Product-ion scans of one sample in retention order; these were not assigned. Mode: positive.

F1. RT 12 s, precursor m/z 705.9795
198.9363 : 222, 351.3638 : 359, 370.8059 : 291, 452.7713 : 252, 578.4325 : 222, 588.2025 : 291, 594.7745 : 313, 602.0369 : 528, 606.8441 : 375, 616.8080 : 245, 623.4615 : 291, 644.0102 : 10000, 644.9283 : 275, 645.0129 : 2439, 646.0113 : 635, 705.9822 : 1017

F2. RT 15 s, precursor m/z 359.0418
96.9248 : 391, 98.9146 : 161, 112.8963 : 391, 114.8918 : 242, 119.9978 : 174, 134.9822 : 205, 160.0308 : 223, 164.0052 : 223, 174.0142 : 192, 182.9033 : 254, 189.0577 : 217, 190.0631 : 211, 199.9909 : 409, 204.0285 : 831, 207.0558 : 242, 222.8610 : 161, 226.0016 : 359, 232.8933 : 180, 234.8944 : 372, 235.9207 : 167, 240.8977 : 155, 243.0276 : 198, 255.0281 : 713, 257.0462 : 205, 269.0177 : 291, 269.0445 : 2642, 270.0472 : 521, 287.0515 : 490, 301.0354 : 793, 315.0498 : 626, 316.9902 : 161, 321.0062 : 186, 323.0134 : 186, 333.0556 : 167, 341.0316 : 192, 359.0417 : 10000

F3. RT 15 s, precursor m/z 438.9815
80.9480 : 1896, 82.9427 : 297, 96.9194 : 646, 112.8930 : 271, 114.8935 : 280, 134.0142 : 393, 138.9053 : 280, 149.9723 : 314, 149.9913 : 446, 191.0381 : 559, 196.8566 : 524, 198.8577 : 673, 199.9852 : 271, 200.8580 : 498, 206.8938 : 314, 207.0117 : 681, 207.0494 : 367, 216.9238 : 306, 218.8906 : 349, 244.8694 : 341, 254.8238 : 795, 255.0281 : 323, 256.8193 : 1564, 260.8662 : 280, 261.0105 : 507, 262.8118 : 437, 302.8243 : 402, 318.8107 : 306, 323.0218 : 297, 330.8514 : 280, 381.0217 : 1188, 390.9775 : 367, 391.9890 : 332, 403.0074 : 10000, 404.0108 : 1764, 438.9794 : 454

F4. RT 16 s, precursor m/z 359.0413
114.8890 : 84, 131.9968 : 97, 138.0516 : 335, 146.0154 : 222, 160.0319 : 119, 177.0609 : 132, 178.0074 : 200, 178.0520 : 110, 189.0526 : 119, 199.9876 : 554, 203.0684 : 90, 204.0258 : 197, 213.0706 : 132, 225.0284 : 90, 233.9315 : 93, 243.0292 : 203, 244.8711 : 113, 252.9026 : 116, 255.0296 : 764, 257.0358 : 100, 257.0594 : 103, 258.0499 : 93, 269.0473 : 3140, 271.0620 : 245, 272.0647 : 100, 283.0263 : 181, 287.0560 : 367, 301.0363 : 841, 302.0463 : 151, 315.0521 : 541, 316.0493 : 116, 320.7221 : 106, 328.9950 : 103, 341.0293 : 145, 343.1198 : 135, 359.0415 : 10000

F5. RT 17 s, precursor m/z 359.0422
120.0034 : 116, 132.0043 : 101, 134.0153 : 174, 138.9699 : 101, 159.8860 : 140, 159.9710 : 222, 162.9960 : 96, 175.0474 : 159, 177.0298 : 183, 177.9870 : 96, 178.0072 : 116, 178.9868 : 169, 197.9702 : 145, 199.9866 : 448, 203.0495 : 116, 204.0230 : 280, 224.9769 : 121, 226.0025 : 280, 227.0102 : 92, 237.0249 : 188, 269.0490 : 2522, 270.0565 : 135, 287.0493 : 202, 289.0435 : 149, 289.0689 : 121, 301.0329 : 829, 302.0416 : 101, 315.0621 : 477, 319.6891 : 106, 323.0180 : 246, 333.0380 : 106, 333.0651 : 178, 342.0570 : 251, 354.1579 : 116, 357.0174 : 212, 359.0414 : 10000

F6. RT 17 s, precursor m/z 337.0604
132.0017 : 199, 134.0157 : 56, 138.0538 : 145, 146.0158 : 73, 160.0332 : 184, 162.0471 : 60, 175.0460 : 69, 178.0018 : 62, 203.0762 : 346, 204.0229 : 1124, 205.0241 : 126, 221.0312 : 70, 221.0862 : 127, 233.0477 : 71, 235.0637 : 60, 247.0635 : 408, 261.0505 : 51, 279.0510 : 677, 280.0559 : 148, 293.0704 : 243, 337.0609 : 10000

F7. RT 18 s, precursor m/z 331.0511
82.9455 : 287, 98.9192 : 226, 124.0027 : 340, 127.9999 : 261, 139.0168 : 209, 150.0548 : 523, 152.0319 : 209, 158.0430 : 270, 160.0287 : 349, 162.0043 : 244, 179.0464 : 166, 180.0126 : 314, 197.0235 : 592, 201.0572 : 531, 204.0256 : 244, 207.0190 : 192, 207.0417 : 897, 217.0784 : 244, 225.0555 : 1176, 227.0305 : 139, 231.0603 : 279, 234.0804 : 209, 243.0673 : 200, 261.0079 : 418, 269.0409 : 418, 271.0167 : 235, 271.9650 : 270, 287.0509 : 1385, 289.0657 : 296, 290.0530 : 226, 297.9394 : 305, 305.0702 : 967, 331.0520 : 10000

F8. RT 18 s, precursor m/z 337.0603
132.0026 : 402, 138.0539 : 204, 146.0165 : 221, 160.0327 : 139, 175.0354 : 125, 178.0043 : 88, 190.0046 : 77, 203.0757 : 493, 204.0237 : 1089, 204.1766 : 91, 205.0243 : 128, 206.0404 : 55, 217.0544 : 89, 219.0618 : 63, 221.0845 : 307, 229.0528 : 77, 233.0471 : 259, 235.0628 : 53, 247.0626 : 300, 248.0773 : 71, 277.0334 : 86, 278.0314 : 60, 279.0534 : 916, 280.0556 : 106, 293.0782 : 136, 337.0597 : 10000

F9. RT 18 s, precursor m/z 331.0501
128.0046 : 387, 135.0011 : 213, 143.9945 : 207, 148.9792 : 193, 165.0314 : 287, 175.9380 : 187, 201.0453 : 207, 203.0414 : 200, 203.0559 : 340, 207.0362 : 220, 208.0477 : 193, 215.0658 : 200, 225.0523 : 413, 228.0317 : 260, 241.0533 : 147, 243.0688 : 513, 261.0750 : 853, 268.9682 : 147, 269.0459 : 740, 287.0508 : 646, 300.7108 : 167, 305.0622 : 1460, 331.0538 : 10000

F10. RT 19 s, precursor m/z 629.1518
279.0532 : 200, 315.0787 : 1110, 337.0606 : 10000, 338.0625 : 1002, 629.1532 : 626

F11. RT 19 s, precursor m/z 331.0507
116.0301 : 331, 134.9995 : 184, 142.9896 : 140, 146.0057 : 242, 154.0163 : 121, 163.0542 : 362, 164.9303 : 102, 180.8882 : 159, 182.0331 : 273, 190.0371 : 127, 195.0431 : 229, 197.0264 : 210, 198.0106 : 267, 199.0723 : 350, 203.0452 : 222, 203.0698 : 254, 207.0469 : 210, 214.0356 : 197, 216.0203 : 210, 217.0832 : 324, 225.0485 : 210, 241.0466 : 235, 243.0636 : 731, 251.0263 : 210, 259.0612 : 178, 261.0710 : 172, 262.0798 : 134, 269.0391 : 680, 282.0789 : 184, 287.0622 : 1621, 288.0617 : 273, 305.0075 : 197, 305.0629 : 1290, 306.0752 : 375, 323.0647 : 261, 331.0505 : 10000

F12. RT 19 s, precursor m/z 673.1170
154.9467 : 255, 199.9906 : 503, 204.0242 : 450, 225.0805 : 240, 239.0569 : 330, 247.0635 : 240, 255.0344 : 173, 256.0366 : 315, 269.0455 : 660, 293.0942 : 247, 315.0784 : 7788, 316.0343 : 270, 316.0807 : 2537, 317.0804 : 345, 323.0235 : 173, 331.0556 : 323, 337.0059 : 240, 337.0620 : 4666, 338.0622 : 1178, 359.0457 : 488, 360.0350 : 285, 369.0067 : 240, 378.0139 : 218, 381.0230 : 3474, 382.0304 : 338, 403.0020 : 240, 442.9113 : 255, 454.9589 : 390, 456.9324 : 188, 458.0225 : 255, 492.0349 : 173, 495.9171 : 225, 496.9747 : 255, 568.0096 : 360, 612.8425 : 240, 673.1132 : 10000

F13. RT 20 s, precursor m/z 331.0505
106.1435 : 157, 109.9897 : 267, 124.0046 : 219, 128.0025 : 246, 137.0037 : 198, 154.0108 : 157, 160.0276 : 178, 172.0257 : 178, 173.0330 : 144, 181.0623 : 499, 198.0066 : 540, 199.0809 : 342, 203.0241 : 205, 207.0393 : 519, 208.0492 : 239, 213.0542 : 362, 215.0712 : 226, 217.0898 : 219, 225.0141 : 349, 225.0539 : 731, 226.0032 : 178, 241.0510 : 157, 243.0613 : 1407, 251.0284 : 287, 261.0771 : 369, 263.0798 : 219, 269.0431 : 1032, 270.0617 : 396, 271.0133 : 205, 287.0532 : 479, 289.0502 : 184, 290.0289 : 191, 305.0606 : 779, 306.0693 : 164, 307.0798 : 198, 331.0522 : 10000

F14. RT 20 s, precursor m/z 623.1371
206.9671 : 214, 225.0523 : 523, 227.0265 : 206, 228.9101 : 255, 243.9354 : 383, 248.9775 : 202, 269.0455 : 280, 287.0526 : 893, 293.0909 : 206, 305.0643 : 395, 309.9586 : 267, 315.0773 : 342, 327.9683 : 222, 329.9575 : 329, 331.0035 : 267, 331.0475 : 10000, 332.0468 : 1387, 332.9427 : 300, 333.0522 : 296, 337.0622 : 749, 349.0538 : 955, 352.9416 : 214, 371.9626 : 206, 393.9681 : 543, 395.9727 : 259, 413.9656 : 346, 455.9904 : 510, 457.9845 : 230, 475.9837 : 243, 477.9873 : 1160, 490.0938 : 218, 540.0027 : 2094, 541.0159 : 309, 558.0185 : 704, 567.6396 : 214, 623.1335 : 3579

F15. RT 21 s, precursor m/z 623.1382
183.0427 : 348, 225.0499 : 334, 243.0666 : 599, 245.9980 : 324, 247.9308 : 348, 251.0380 : 250, 269.0428 : 373, 269.9338 : 378, 270.0102 : 285, 287.0544 : 1335, 288.0555 : 402, 289.9356 : 348, 290.9241 : 324, 305.0654 : 687, 315.0787 : 619, 316.9454 : 294, 329.9595 : 304, 331.0019 : 363, 331.0477 : 10000, 331.9527 : 491, 332.0496 : 1158, 333.0529 : 363, 337.0550 : 417, 349.0524 : 1266, 350.0508 : 270, 415.9634 : 437, 455.9878 : 427, 475.9925 : 903, 477.9954 : 599, 540.0036 : 2576, 541.0157 : 825, 558.0136 : 952, 602.0380 : 250, 621.4828 : 324, 623.1326 : 2576

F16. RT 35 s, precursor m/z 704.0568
156.0734 : 994, 315.0854 : 1547, 344.7905 : 912, 479.9280 : 967, 538.9224 : 635, 556.9332 : 1077, 580.4158 : 773, 615.0427 : 497, 620.7298 : 497, 644.0095 : 10000, 645.0069 : 1685, 646.0227 : 552, 663.0617 : 829, 664.8897 : 525, 697.9440 : 718

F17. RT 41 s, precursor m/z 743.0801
315.0953 : 747, 331.0278 : 690, 480.9472 : 632, 535.8362 : 575, 536.9418 : 804, 542.9686 : 603, 563.7192 : 833, 622.0753 : 833, 633.0093 : 1035, 643.9509 : 575, 644.0099 : 10000, 645.0093 : 891, 646.0329 : 546, 650.8236 : 661

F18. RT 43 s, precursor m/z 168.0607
84.9574 : 1765, 102.9690 : 1000, 109.0635 : 647, 120.0795 : 1765, 121.0832 : 10000, 122.0886 : 529, 125.9861 : 1765, 143.9946 : 2323

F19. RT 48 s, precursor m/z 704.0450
82.9456 : 688, 84.0810 : 860, 351.9754 : 860, 395.9198 : 387, 416.9806 : 602, 427.2316 : 495, 432.9976 : 688, 457.8497 : 516, 507.7164 : 430, 537.9310 : 409, 551.0367 : 366, 555.3308 : 387, 627.7757 : 796, 644.0099 : 10000, 645.0164 : 1871, 646.0018 : 387, 648.8511 : 387, 652.9479 : 516, 685.0461 : 538

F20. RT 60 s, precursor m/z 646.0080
83.0216 : 899, 299.0018 : 422, 418.7407 : 459, 440.7911 : 440, 528.8504 : 312, 542.8185 : 440, 553.8030 : 605, 558.8533 : 495, 564.8781 : 422, 643.8792 : 532, 644.0073 : 10000, 644.1370 : 495

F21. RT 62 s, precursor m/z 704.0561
163.0329 : 290, 180.8939 : 449, 444.9220 : 261, 504.8009 : 304, 555.0820 : 565, 602.0298 : 406, 603.3303 : 319, 644.0058 : 10000, 645.0093 : 638, 646.0174 : 1102, 646.9756 : 406

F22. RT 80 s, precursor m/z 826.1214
188.0723 : 634, 203.0543 : 2373, 205.0948 : 1830, 206.0912 : 1196, 331.9509 : 290, 382.3473 : 308, 402.7814 : 688, 427.3843 : 471, 530.9547 : 471, 540.0099 : 435, 622.0289 : 10000, 623.0236 : 1558, 623.0891 : 598, 630.9894 : 290, 644.0261 : 2174, 645.0078 : 1177, 687.2540 : 526, 700.8566 : 453, 704.9264 : 507, 709.0037 : 544, 711.0284 : 399, 729.9413 : 435, 777.8590 : 399, 778.8474 : 507

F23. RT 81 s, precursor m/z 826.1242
146.0613 : 850, 188.0706 : 1781, 205.0950 : 5454, 232.9194 : 740, 249.0567 : 850, 331.9415 : 630, 393.9689 : 466, 443.0175 : 466, 499.6974 : 959, 617.0472 : 986, 621.9763 : 1891, 622.0256 : 10000, 623.0223 : 740, 624.0243 : 767, 626.1061 : 548, 644.0120 : 2932, 647.8787 : 1096, 718.8325 : 657, 737.3400 : 685, 759.0532 : 712, 764.8705 : 548, 766.0073 : 466

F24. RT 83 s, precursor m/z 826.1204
175.0365 : 406, 188.0729 : 2031, 203.0597 : 948, 205.0954 : 3274, 206.0953 : 1738, 387.7745 : 587, 417.9699 : 655, 475.1477 : 655, 533.0916 : 474, 540.0043 : 812, 570.7798 : 429, 597.0820 : 587, 621.9192 : 655, 622.0340 : 10000, 622.9235 : 384, 623.0283 : 1648, 626.8594 : 406, 644.0148 : 2913, 645.0286 : 722, 660.8405 : 677, 698.9146 : 745, 704.7910 : 677, 749.9065 : 406

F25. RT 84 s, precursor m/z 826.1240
188.0671 : 889, 197.0858 : 368, 203.0541 : 644, 203.1032 : 414, 205.0964 : 2346, 209.0719 : 276, 249.0609 : 1151, 408.0118 : 245, 432.0945 : 460, 456.9965 : 307, 490.9270 : 322, 540.0156 : 598, 551.8725 : 399, 617.5254 : 491, 621.9163 : 353, 622.0291 : 10000, 622.9530 : 460, 623.0392 : 1135, 624.0485 : 414, 627.0229 : 322, 644.0079 : 1610, 645.0466 : 445, 647.0909 : 353, 663.9182 : 338, 701.1824 : 338, 738.8753 : 261

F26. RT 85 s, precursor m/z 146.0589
118.0612 : 4380, 129.7050 : 1414, 146.0569 : 10000

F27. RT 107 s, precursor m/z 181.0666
97.9679 : 2638, 124.0518 : 5969, 141.9567 : 10000, 159.9695 : 8331, 177.9775 : 4862

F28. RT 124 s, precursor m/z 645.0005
252.9671 : 8647, 339.9874 : 10000, 402.9985 : 6484, 440.9478 : 7300, 465.1752 : 5947, 556.8281 : 8921, 575.1125 : 4595, 604.8843 : 4595, 623.0468 : 5676

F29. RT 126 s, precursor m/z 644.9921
83.0203 : 3265, 211.0919 : 5104, 257.9868 : 5917, 270.9828 : 5513, 318.8880 : 4491, 399.9514 : 5104, 429.8913 : 5104, 443.8686 : 6530, 448.8120 : 4696, 461.9316 : 10000, 483.0922 : 4491, 514.8560 : 5104, 520.9073 : 4287, 532.8113 : 6939, 552.6743 : 4900, 573.9066 : 5104

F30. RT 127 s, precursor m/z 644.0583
289.9128 : 7502, 318.8562 : 4319, 335.9218 : 10000, 386.9260 : 4546, 389.9666 : 7502, 464.2295 : 10000, 465.8694 : 9546, 480.8845 : 6137, 489.8935 : 7502, 537.6712 : 5230, 560.7233 : 4773, 619.1516 : 5684, 626.3176 : 7048, 630.8942 : 9322

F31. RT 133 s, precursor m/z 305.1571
246.9511 : 523, 282.2112 : 872, 305.1542 : 10000

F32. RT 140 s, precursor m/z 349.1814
112.9902 : 1021, 121.0796 : 758, 196.9687 : 962, 220.8584 : 758, 264.9784 : 1108, 270.9451 : 1720, 293.1862 : 816, 308.1285 : 1458, 349.1836 : 10000

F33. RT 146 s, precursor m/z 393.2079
82.9444 : 645, 83.0211 : 716, 134.9904 : 787, 182.0083 : 668, 216.1020 : 716, 274.9413 : 787, 295.9253 : 716, 330.8798 : 787, 332.8866 : 430, 349.0007 : 597, 349.1866 : 883, 353.0599 : 1074, 377.0995 : 525, 393.2089 : 10000

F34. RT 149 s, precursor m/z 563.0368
82.9444 : 737, 158.9711 : 468, 271.0269 : 342, 271.9926 : 450, 272.0382 : 899, 292.9678 : 1133, 293.0112 : 10000, 294.0165 : 1511, 294.1366 : 594, 295.0063 : 1744, 296.0045 : 342, 310.9963 : 468, 311.0326 : 522, 314.9917 : 594, 326.9895 : 324, 363.0039 : 378, 415.2326 : 414, 426.0734 : 594, 426.9978 : 432, 461.0301 : 432, 483.9932 : 360, 487.2455 : 522, 493.9784 : 306, 495.9306 : 468, 521.3799 : 665, 524.8441 : 468, 525.0060 : 432, 526.9686 : 306, 535.8851 : 342, 536.9767 : 773, 544.8408 : 378, 561.2577 : 1025

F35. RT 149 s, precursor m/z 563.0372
290.9411 : 930, 292.9462 : 465, 293.0133 : 10000, 294.0171 : 1454, 295.0139 : 1744, 346.8625 : 640, 363.0073 : 610, 374.9977 : 1511, 408.9933 : 756, 499.0287 : 727

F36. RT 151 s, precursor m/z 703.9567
138.0517 : 1490, 144.0677 : 1061, 173.1299 : 4092, 186.0752 : 2627, 197.0430 : 2020, 197.1234 : 1086, 201.1212 : 1768, 202.1276 : 909, 204.0260 : 859, 204.0891 : 3687, 254.1489 : 1338, 274.0887 : 5303, 275.0728 : 1212, 275.1016 : 1313, 292.0996 : 2827, 323.2059 : 934, 350.8965 : 884, 366.1393 : 1212, 369.1750 : 884, 410.2419 : 1262, 436.1371 : 909, 448.2698 : 985, 476.8871 : 1111, 491.2751 : 1262, 519.7885 : 859, 608.3221 : 909, 617.8350 : 934, 619.8412 : 833, 621.3387 : 1111, 627.6806 : 1161, 643.9622 : 2450, 644.0143 : 10000, 647.0125 : 1212, 662.0889 : 859

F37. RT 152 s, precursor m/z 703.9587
126.0535 : 662, 167.0293 : 1002, 171.0497 : 701, 173.1256 : 1082, 178.0490 : 681, 181.1318 : 641, 183.1079 : 721, 186.0746 : 3567, 201.1205 : 2605, 204.0851 : 1362, 215.0496 : 1022, 215.0836 : 902, 228.1294 : 1082, 254.1481 : 1082, 255.1663 : 882, 271.1341 : 742, 274.0886 : 8076, 275.0903 : 1262, 292.1038 : 1864, 292.9037 : 922, 353.2179 : 721, 363.1946 : 701, 434.8808 : 662, 454.1527 : 721, 455.7529 : 721, 468.9791 : 721, 509.5929 : 742, 526.8342 : 681, 586.9515 : 641, 595.2974 : 701, 607.9968 : 1564, 644.0104 : 10000, 645.0145 : 3467, 665.6213 : 662, 701.3746 : 742

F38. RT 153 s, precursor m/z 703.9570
126.0541 : 1758, 127.0446 : 670, 154.0440 : 753, 169.1378 : 1067, 170.0760 : 607, 173.1281 : 690, 184.1154 : 607, 186.0735 : 900, 188.0780 : 627, 197.0469 : 774, 201.1226 : 732, 204.0839 : 1360, 215.0394 : 941, 228.1345 : 627, 273.7260 : 1130, 274.0883 : 1904, 292.1034 : 649, 330.9224 : 690, 366.1369 : 1987, 412.2135 : 627, 455.7481 : 1925, 491.2712 : 670, 522.9489 : 670, 538.7966 : 753, 563.0836 : 627, 586.8970 : 690, 623.8284 : 795, 630.2185 : 670, 640.9036 : 816, 643.8393 : 627, 644.0119 : 10000, 645.0029 : 1653, 646.0127 : 1171, 647.9634 : 627, 650.3513 : 607, 670.3419 : 670

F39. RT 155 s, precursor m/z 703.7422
126.0550 : 682, 155.0350 : 833, 167.0307 : 663, 167.1184 : 947, 168.0425 : 739, 172.0574 : 776, 173.1252 : 1628, 179.0233 : 928, 186.0736 : 1875, 204.0834 : 1818, 215.0567 : 852, 274.0925 : 2443, 292.1015 : 890, 325.1486 : 814, 384.7146 : 587, 394.2135 : 530, 406.2554 : 625, 428.2617 : 1136, 429.2224 : 606, 491.7648 : 947, 508.9530 : 568, 509.6030 : 644, 519.9113 : 587, 524.8740 : 606, 530.2960 : 568, 538.2808 : 625, 539.4717 : 663, 566.2979 : 833, 582.0227 : 909, 584.8946 : 644, 624.3467 : 606, 644.0118 : 10000, 645.0109 : 1326, 646.0015 : 682, 676.8297 : 511, 701.3643 : 1099

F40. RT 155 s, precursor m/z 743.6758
129.0668 : 1717, 169.0968 : 1666, 176.0668 : 1666, 186.0740 : 1515, 196.0749 : 1414, 201.1162 : 2676, 204.0867 : 1717, 217.1058 : 1666, 226.9514 : 2071, 240.1256 : 1868, 249.1325 : 1666, 268.1224 : 2272, 320.9357 : 2071, 354.1778 : 2272, 365.1707 : 2021, 373.1435 : 1919, 384.7069 : 1465, 456.2617 : 1666, 497.1986 : 3029, 504.8127 : 1666, 549.0980 : 1616, 558.1469 : 1666, 578.3072 : 1717, 634.9305 : 1565, 644.0197 : 1818, 654.6311 : 1515, 676.5074 : 2324, 680.3621 : 2929, 694.1285 : 2627, 703.0483 : 1717, 725.9746 : 1465, 732.3033 : 1565, 732.3414 : 1717, 738.3281 : 1818, 742.1055 : 1666, 743.6771 : 10000

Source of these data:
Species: Homo sapiens
Acquired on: maXis
Preparation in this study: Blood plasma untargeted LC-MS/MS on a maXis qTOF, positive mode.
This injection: time: 240 min after dosing; method: LC-MS/MS positive mode maXis; treatment: probe drugs (omeprazole, dextromethorphan, caffeine, midazolam); material: blood plasma; clinical group: before antibiotics
Title: INN - Drug Metabolism Blood
Repository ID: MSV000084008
